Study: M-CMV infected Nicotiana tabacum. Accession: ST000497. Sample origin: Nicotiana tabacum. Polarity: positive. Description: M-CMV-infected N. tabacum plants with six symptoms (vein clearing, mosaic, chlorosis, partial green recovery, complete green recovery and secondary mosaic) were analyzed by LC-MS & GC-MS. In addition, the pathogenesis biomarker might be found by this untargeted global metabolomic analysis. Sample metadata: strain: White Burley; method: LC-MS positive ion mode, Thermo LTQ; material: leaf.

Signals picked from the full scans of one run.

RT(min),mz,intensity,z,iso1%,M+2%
0.64,416.9,2.7e4,-,-,-
0.64,271.0,2.6e4,-,-,-
0.64,625.9,2.6e4,-,-,-
0.64,682.6,2.5e4,-,-,-
0.64,686.8,2.5e4,-,-,-
0.64,516.8,2.5e4,-,-,-
0.64,852.6,2.4e4,-,-,-
0.64,211.1,2.4e4,-,-,-
0.64,986.6,2.4e4,1,77,-
0.64,888.0,2.3e4,-,-,-
0.64,848.6,2.3e4,-,-,-
0.64,736.5,2.3e4,-,-,-
0.64,769.6,2.2e4,-,-,-
0.64,737.8,2.2e4,-,-,-
0.64,991.8,2.1e4,-,-,-
0.64,586.0,2.1e4,-,-,-
0.64,86.9,2.1e4,-,-,-
0.64,932.5,2.1e4,-,-,-
0.64,799.8,2.1e4,-,-,-
0.64,994.9,2.0e4,-,-,-
0.64,857.9,1.9e4,-,-,-
0.64,708.9,1.9e4,-,-,-
0.64,812.1,1.9e4,-,-,-
0.64,751.8,1.9e4,-,-,-
0.64,788.9,1.9e4,-,-,-
0.64,996.7,1.8e4,-,-,-
0.64,750.7,1.8e4,-,-,-
0.64,923.2,1.7e4,-,-,-
0.64,928.6,1.7e4,-,-,-
0.64,570.7,1.7e4,-,-,-
0.64,342.3,1.7e4,-,-,-
0.64,821.6,1.7e4,-,-,-
0.64,939.8,1.6e4,-,-,-
0.64,808.6,1.5e4,-,-,-
0.64,815.8,1.5e4,-,-,-
0.64,592.5,1.5e4,-,-,-
0.64,900.3,1.5e4,-,-,-
0.64,499.9,1.3e4,-,-,-
0.65,616.8,4.5e4,-,-,-
0.65,122.1,3.3e4,-,-,-
0.65,586.6,3.0e4,-,-,-
0.65,768.7,2.6e4,-,-,-
0.65,778.1,2.3e4,-,-,-
0.65,912.5,2.0e4,-,-,-
0.65,645.6,1.9e4,-,-,-
0.65,828.1,1.7e4,-,-,-
0.65,749.8,1.6e4,-,-,-
0.65,971.8,1.5e4,-,-,-
0.65,913.1,1.5e4,-,-,-
0.66,287.0,3.0e4,-,-,-
0.66,142.0,2.1e4,-,-,-
0.66,249.1,2.1e4,-,-,-
0.66,174.0,1.7e4,-,-,-
0.66,243.0,1.6e4,-,-,-
0.66,270.1,3.1e4,-,-,-
0.66,320.2,2.3e4,-,-,-
0.67,96.6,1.5e4,-,-,-
0.67,412.6,1.3e4,-,-,-
0.67,277.1,4.9e4,-,-,-
0.67,338.2,4.8e4,-,-,-
0.67,307.0,4.0e4,1,22,-
0.67,266.2,1.3e4,-,-,-
0.68,201.1,5.4e4,-,-,-
0.68,355.3,3.4e4,-,-,-
0.69,219.9,6.3e4,-,-,-
0.69,350.1,5.9e4,1,14,8
0.69,152.1,3.8e4,-,-,-
0.69,332.1,3.4e4,-,-,-
0.69,306.6,3.0e4,-,-,-
0.69,349.4,2.1e4,-,-,-
0.69,283.9,2.1e4,-,-,-
0.69,368.0,2.0e4,-,-,-
0.69,392.0,1.7e4,-,-,-
0.69,86.0,1.6e4,-,-,-
0.70,181.1,5.1e4,-,-,-
0.70,141.1,4.9e4,-,-,-
0.70,367.3,2.1e4,-,-,-
0.70,411.5,1.5e4,-,-,-
0.70,331.3,1.5e4,-,-,-
0.70,194.8,6.4e4,-,-,-
0.70,265.2,4.7e4,-,-,-
0.70,153.1,3.8e4,-,-,-
0.70,166.0,3.4e4,-,-,-
0.70,325.1,3.1e4,-,-,-
0.70,258.1,2.2e4,-,-,-
0.70,114.1,1.6e4,-,-,-
0.71,309.2,4.7e4,-,-,-
0.71,180.1,4.3e4,-,-,-
0.71,177.1,3.1e4,-,-,-
0.72,82.8,3.5e4,-,-,-
0.72,256.1,3.2e4,-,-,-
0.72,310.2,2.4e4,-,-,-
0.72,127.1,2.6e4,-,-,-
0.72,100.1,2.3e4,-,-,-
0.72,129.1,1.8e4,-,-,-
0.72,97.0,1.8e4,-,-,-
0.73,373.5,6.3e4,-,-,-
0.73,228.1,4.5e4,-,-,-
0.73,143.1,2.3e4,-,-,-
0.73,111.0,2.1e4,-,-,-
0.73,395.3,1.7e4,-,-,-
0.73,146.1,1.6e4,-,-,-
0.74,360.1,5.8e4,1,14,-
0.74,373.3,5.7e4,-,-,-
0.74,160.1,5.2e4,-,-,-
0.74,191.1,4.1e4,-,-,-
0.74,165.1,2.3e4,-,-,-
0.74,247.2,2.2e4,-,-,-
0.74,125.0,2.0e4,-,-,-
0.74,110.1,1.8e4,-,-,-
0.74,161.1,1.6e4,-,-,-
0.74,311.3,1.3e4,-,-,-
0.74,246.2,6.6e4,-,-,-
0.75,394.0,2.7e4,-,-,-
0.75,113.0,2.1e4,-,-,-
0.75,278.3,2.1e4,-,-,-
0.75,269.2,1.8e4,-,-,-
0.75,340.1,1.8e4,-,-,-
0.75,251.2,1.6e4,-,-,-
0.75,307.4,1.6e4,-,-,-
0.75,346.2,1.3e4,-,-,-
0.76,308.1,6.9e4,-,-,-
0.76,255.1,5.3e4,-,-,-
0.76,370.2,4.7e4,1,19,-
0.76,208.2,1.6e4,-,-,-
0.77,222.1,3.9e4,-,-,-
0.77,196.1,2.2e4,-,-,-
0.77,369.5,1.9e4,-,-,-
0.78,130.1,2.0e4,-,-,-
0.79,309.9,4.0e4,-,-,-
0.80,401.8,3.5e4,1,24,-
0.80,401.0,2.2e4,-,-,-
0.81,401.4,4.0e4,-,-,-
0.81,215.1,3.0e4,-,-,-
0.81,231.1,2.4e4,-,-,-
0.81,224.2,2.2e4,-,-,-
0.81,240.1,2.1e4,-,-,-
0.81,302.1,2.1e4,1,30,-
0.81,295.3,1.4e4,-,-,-
0.81,183.1,1.7e4,-,-,-
0.82,104.0,7.1e4,-,-,-
0.82,185.1,4.5e4,-,-,-
0.82,522.1,3.0e4,1,27,-
0.82,246.2,1.8e4,-,-,-
0.82,293.2,1.5e4,-,-,-
0.83,154.0,5.9e4,-,-,-
0.83,244.2,4.0e4,-,-,-
0.83,269.1,3.0e4,-,-,-
0.84,133.0,6.6e4,-,-,-
0.84,140.1,3.7e4,-,-,-
0.85,306.2,2.6e4,-,-,-
0.85,343.1,5.1e4,1,33,13
0.85,138.1,3.2e4,-,-,-
0.85,277.3,2.8e4,-,-,-
0.85,315.0,2.1e4,-,-,-
0.85,101.0,1.9e4,-,-,-
0.85,350.2,1.4e4,-,-,-
0.86,182.0,5.2e4,-,-,-
0.86,206.2,4.2e4,-,-,-
0.86,273.1,3.1e4,-,-,-
0.86,342.5,2.9e4,-,-,-
0.86,177.1,1.4e4,-,-,-
0.86,263.3,1.3e4,-,-,-
0.87,272.2,7.4e4,-,-,-
0.87,264.3,6.3e4,1,20,23
0.87,247.9,3.5e4,-,-,-
0.87,436.9,3.0e4,1,26,24
0.87,267.1,1.7e4,-,-,-
0.87,584.0,1.4e4,1,35,23
0.87,472.7,5.1e4,1,18,-
0.87,285.3,1.9e4,-,-,-
0.87,456.9,1.8e4,-,-,-
0.88,167.0,4.1e4,-,-,-
0.88,436.7,3.1e4,1,25,24
0.88,320.0,2.2e4,-,-,-
0.88,236.1,1.4e4,-,-,-
0.88,157.0,6.6e4,-,-,-
0.88,235.2,1.5e4,-,-,-
0.89,340.2,6.4e4,-,-,-
0.89,325.1,2.1e4,-,-,-
0.89,380.1,1.4e4,1,28,-
0.90,161.1,7.4e4,-,-,-
0.90,123.1,3.0e4,-,-,-
0.90,162.1,2.3e4,-,-,-
0.90,441.0,2.3e4,1,28,-
0.90,245.1,2.2e4,-,-,-
0.92,271.0,3.6e4,-,-,-
0.92,270.1,2.3e4,-,-,-
0.92,307.1,1.6e4,-,-,-
0.93,414.0,2.9e4,1,33,-
0.93,331.2,1.7e4,-,-,-
0.93,132.2,4.4e4,-,-,-
0.93,284.1,2.8e4,-,-,-
0.93,91.0,2.8e4,-,-,-
0.93,217.2,2.6e4,-,-,-
0.93,196.0,2.3e4,-,-,-
0.93,341.2,1.4e4,-,-,-
0.94,218.2,2.3e4,-,-,-
0.94,212.1,2.2e4,-,-,-
0.95,246.3,6.4e4,-,-,-
0.95,291.9,4.5e4,-,-,-
0.95,208.1,1.6e4,-,-,-
0.95,260.2,1.4e4,-,-,-
0.95,265.9,1.4e4,-,-,-
0.95,88.0,3.1e4,-,-,-
0.95,179.1,2.2e4,-,-,-
0.95,122.1,1.5e4,-,-,-
0.97,220.1,7.1e4,1,17,-
0.97,235.0,3.7e4,-,-,-
0.97,396.0,2.6e4,1,33,-
0.97,234.1,2.5e4,-,-,-
0.97,395.2,1.8e4,-,-,-
0.97,178.0,1.3e4,-,-,-
0.99,219.1,5.9e4,-,-,-
0.99,174.1,3.7e4,-,-,-
1.00,346.1,2.8e4,1,17,-
1.01,217.2,4.2e4,-,-,-
1.01,477.4,3.8e4,1,28,5
1.01,139.0,1.6e4,-,-,-
1.01,100.1,1.5e4,-,-,-
1.02,86.0,5.0e4,-,-,-
1.02,303.5,1.3e4,-,-,-
1.03,298.2,1.6e4,-,-,-
1.03,238.2,1.6e4,-,-,-
1.04,391.1,2.9e4,-,-,-
1.04,302.3,2.5e4,-,-,-
1.04,176.1,2.5e4,-,-,-
1.04,164.1,4.5e4,-,-,-
1.04,124.1,4.0e4,-,-,-
1.04,182.0,3.8e4,-,-,-
1.04,295.8,2.7e4,-,-,-
1.04,189.2,2.0e4,-,-,-
1.05,195.1,1.7e4,-,-,-
1.05,101.1,1.7e4,-,-,-
1.06,251.9,1.4e4,-,-,-
1.07,192.1,4.9e4,-,-,-
1.07,194.1,2.2e4,-,-,-
1.07,513.4,1.8e4,1,32,-
1.07,295.2,1.7e4,-,-,-
1.08,254.0,1.3e4,-,-,-
1.09,448.0,5.3e4,1,29,-
1.09,316.1,3.0e4,-,-,-
1.09,468.2,1.7e4,1,27,-
1.09,438.1,1.7e4,-,-,-
1.09,436.3,1.6e4,1,29,-
1.09,230.1,1.6e4,-,-,-
1.10,427.0,4.2e4,1,33,8
1.10,284.2,2.3e4,-,-,-
1.10,233.1,1.7e4,-,-,-
1.10,317.3,1.7e4,-,-,-
1.10,222.0,1.6e4,-,-,-
1.10,318.1,1.3e4,-,-,-
1.11,295.8,2.7e4,-,-,-
1.11,209.1,1.9e4,-,-,-
1.11,99.1,1.6e4,-,-,-
1.11,232.1,1.4e4,-,-,-
1.12,661.7,7.0e4,1,34,23
1.12,510.1,4.7e4,-,-,-
1.12,475.9,3.1e4,1,42,-
1.12,430.5,2.7e4,-,-,-
1.12,512.4,2.1e4,-,-,-
1.12,414.9,1.8e4,-,-,-
1.12,393.0,1.6e4,1,40,-
1.13,511.0,2.8e4,-,-,-
1.13,107.1,2.1e4,-,-,-
1.13,431.0,5.2e4,1,16,-
1.13,402.8,4.2e4,-,-,-
1.13,175.1,4.0e4,-,-,-
1.13,449.1,2.5e4,1,17,27
1.13,513.1,2.1e4,-,-,-
1.13,759.4,1.7e4,1,66,17
1.13,606.8,1.5e4,-,-,-
1.13,542.9,1.4e4,1,49,-
1.13,226.0,1.4e4,-,-,-
1.14,301.6,3.5e4,-,-,-
1.14,237.0,1.5e4,-,-,-
1.14,213.0,1.4e4,-,-,-
1.15,261.2,3.3e4,1,17,-
1.15,206.2,3.3e4,-,-,-
1.15,220.1,2.5e4,-,-,-
1.15,182.0,2.3e4,-,-,-
1.15,177.1,1.9e4,-,-,-
1.15,119.1,1.6e4,-,-,-
1.15,319.3,1.5e4,-,-,-
1.15,356.1,5.5e4,-,-,-
1.15,215.2,4.7e4,1,21,-
1.15,286.1,3.7e4,-,-,-
1.15,392.1,2.4e4,-,-,-
1.15,316.1,2.2e4,-,-,-
1.15,274.2,2.1e4,1,27,-
1.15,214.3,1.7e4,-,-,-
1.15,344.3,1.4e4,-,-,-
1.15,147.1,1.4e4,-,-,-
1.16,229.2,3.3e4,-,-,-
1.16,231.1,2.3e4,-,-,-
1.16,308.1,1.9e4,-,-,-
1.17,588.9,5.8e4,1,27,-
1.17,423.0,3.5e4,-,-,-
1.17,197.0,2.0e4,-,-,-
1.17,592.0,1.9e4,-,-,-
1.17,246.2,1.9e4,-,-,-
1.17,277.7,1.9e4,-,-,-
1.17,227.2,1.8e4,-,-,-
1.17,294.1,1.8e4,-,-,-
1.17,387.7,1.3e4,-,-,-
1.17,322.1,3.0e4,-,-,-
1.17,354.0,1.3e4,-,-,-
1.18,235.2,3.4e4,-,-,-
1.18,173.0,1.4e4,-,-,-
1.19,206.2,3.9e4,-,-,-
1.20,440.3,3.5e4,-,-,-
1.20,94.0,2.7e4,-,-,-
1.20,80.2,2.6e4,-,-,-
1.20,82.3,1.9e4,-,-,-
1.20,125.0,1.8e4,-,-,-
1.21,646.6,2.4e4,-,-,-
1.21,354.8,6.1e4,1,20,-
1.21,85.0,1.4e4,-,-,-
1.21,553.0,1.3e4,-,-,-
1.22,322.6,2.2e4,-,-,-
1.22,363.9,1.9e4,-,-,-
1.22,838.4,1.4e4,-,-,-
1.22,81.1,1.4e4,-,-,-
1.22,442.0,1.3e4,-,-,-
1.23,235.7,4.2e4,-,-,-
1.23,323.1,3.8e4,-,-,-
1.23,407.1,3.0e4,-,-,-
1.23,247.0,2.3e4,-,-,-
1.25,436.1,1.7e4,-,-,-
1.25,315.1,1.7e4,-,-,-
1.26,215.1,6.1e4,-,-,-
1.26,110.2,4.4e4,-,-,-
1.26,245.8,2.5e4,-,-,-
1.26,170.1,2.4e4,-,-,-
1.26,242.1,1.7e4,-,-,-
1.26,144.1,7.2e4,-,-,-
1.26,138.1,5.1e4,-,-,-
1.26,190.2,2.7e4,-,-,-
1.26,225.1,2.2e4,-,-,-
1.26,352.3,1.9e4,-,-,-
1.27,441.0,4.8e4,-,-,-
1.27,82.3,3.2e4,-,-,-
1.27,224.7,2.6e4,-,-,-
1.27,101.1,1.8e4,-,-,-
1.27,313.8,1.6e4,-,-,-
1.28,158.4,3.1e4,-,-,-
1.28,230.2,2.9e4,-,-,-
1.28,354.2,2.4e4,-,-,-
1.28,400.1,3.8e4,-,-,-
1.28,292.2,3.2e4,-,-,-
1.28,224.1,2.3e4,-,-,-
1.28,295.2,1.9e4,-,-,-
1.28,513.4,1.6e4,-,-,-
1.29,439.1,5.6e4,-,-,-
1.29,235.3,1.6e4,-,-,-
1.29,346.2,1.5e4,-,-,-
1.29,293.3,1.5e4,-,-,-
1.29,300.4,1.5e4,-,-,-
1.30,344.3,1.7e4,-,-,-
1.30,95.3,1.7e4,-,-,-
1.30,297.3,2.9e4,1,18,-
1.30,160.2,2.7e4,-,-,-
1.30,482.3,1.8e4,-,-,-
1.31,256.1,4.2e4,1,21,-
1.31,123.1,2.5e4,-,-,-
1.31,200.1,2.0e4,-,-,-
1.31,278.2,1.7e4,-,-,-
1.32,206.1,3.2e4,-,-,-
1.32,358.2,2.9e4,-,-,-
1.32,107.0,2.4e4,-,-,-
1.32,146.3,2.1e4,-,-,-
1.32,130.1,6.8e4,-,-,-
1.32,267.0,6.6e4,-,-,-
1.32,340.0,3.0e4,-,-,-
1.32,234.1,2.5e4,-,-,-
1.32,338.1,2.3e4,-,-,-
1.32,266.1,2.0e4,-,-,-
1.32,288.1,1.6e4,-,-,-
1.33,233.8,4.3e4,-,-,-
1.33,289.1,1.7e4,-,-,-
1.33,309.2,1.4e4,-,-,-
1.33,513.4,1.3e4,-,-,-
1.33,611.4,1.3e4,-,-,-
1.34,439.1,5.8e4,1,25,-
1.34,221.2,2.7e4,-,-,-
1.34,290.0,2.7e4,-,-,-
1.34,243.9,2.2e4,-,-,-
1.34,380.4,1.8e4,1,35,-
1.34,212.1,4.8e4,-,-,-
1.34,148.1,2.6e4,-,-,-
1.34,291.0,1.5e4,-,-,-
1.34,274.2,1.3e4,-,-,-
1.35,177.1,2.3e4,-,-,-
1.35,214.1,1.9e4,-,-,-
1.35,120.1,1.3e4,-,-,-
1.35,131.1,2.4e4,-,-,-
1.35,316.3,2.3e4,-,-,-
1.35,175.1,2.1e4,-,-,-
1.36,208.1,4.6e4,-,-,-
1.36,459.4,4.4e4,1,24,20
